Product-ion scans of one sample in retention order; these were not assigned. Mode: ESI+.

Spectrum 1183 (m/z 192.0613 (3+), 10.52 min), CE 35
179.7121|17
174.0513|39
170.9187|30
168.9587|10
164.0878|28
156.1344|8
150.9405|100
149.9560|57
148.0341|8
112.0900|8

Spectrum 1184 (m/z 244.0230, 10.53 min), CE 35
226.0364|17
225.0530|4
220.7788|9
216.0309|2
204.0293|3
202.9852|100
197.1381|2
183.8267|7
159.0137|2
154.0003|3

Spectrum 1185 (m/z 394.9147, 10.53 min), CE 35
385.7457|30
377.0096|40
365.7430|36
353.9495|100
349.0777|58
348.2053|91
340.3264|32
331.9915|29
297.1953|37
248.2904|32

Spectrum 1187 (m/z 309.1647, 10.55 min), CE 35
291.1776|100
273.1219|29
255.2387|2
225.1265|21
211.1104|5
147.0680|3

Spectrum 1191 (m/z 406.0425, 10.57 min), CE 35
388.1921|45
382.2263|15
379.6552|18
364.8583|26
334.0435|17
326.0682|37
308.0477|100
307.3079|13
306.0785|31
147.9926|14

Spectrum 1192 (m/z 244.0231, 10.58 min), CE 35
226.0548|10
225.0656|2
202.9065|100
198.0340|6
197.2358|3
154.9548|3

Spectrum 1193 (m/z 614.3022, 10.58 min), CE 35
596.8865|16
596.1558|26
568.0845|12
546.8898|12
530.5703|13
516.0196|100
476.8272|11
468.8128|19
467.8483|16
417.9548|13

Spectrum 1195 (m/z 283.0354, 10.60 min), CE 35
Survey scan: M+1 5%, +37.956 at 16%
266.0732|2
265.1195|3
214.8721|7
184.9820|100
147.0711|24
130.0898|2

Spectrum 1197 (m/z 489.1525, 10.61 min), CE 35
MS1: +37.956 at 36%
447.9200|7
442.9048|7
420.9656|14
391.1129|100
390.4533|8
354.0794|7
352.8159|27
350.7764|14
343.1569|15
292.8293|20

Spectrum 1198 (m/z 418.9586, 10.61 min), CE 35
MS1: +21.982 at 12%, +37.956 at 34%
402.0315|3
400.8519|8
374.8450|3
372.7346|10
320.8991|68
283.0756|5
174.9283|14
147.0099|100
130.0652|21
128.9795|2

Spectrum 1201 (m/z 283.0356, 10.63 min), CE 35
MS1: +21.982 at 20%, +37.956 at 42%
214.7981|37
185.0910|100
147.0136|21

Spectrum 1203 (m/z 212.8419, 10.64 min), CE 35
195.1308|100
193.8102|12
171.9676|29
151.9831|17
142.0521|10
139.9716|21
137.1147|29
132.9573|48
115.1133|14
88.0104|44

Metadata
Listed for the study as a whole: Petroselinum crispum, blank sample
Mass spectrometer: LTQ-FT (Thermo Fisher Scientific)
This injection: treatment: cultivation shelf grown; organism: Petroselinum crispum; cultivar: Paramount
Title: LC-MS analysis of parsley
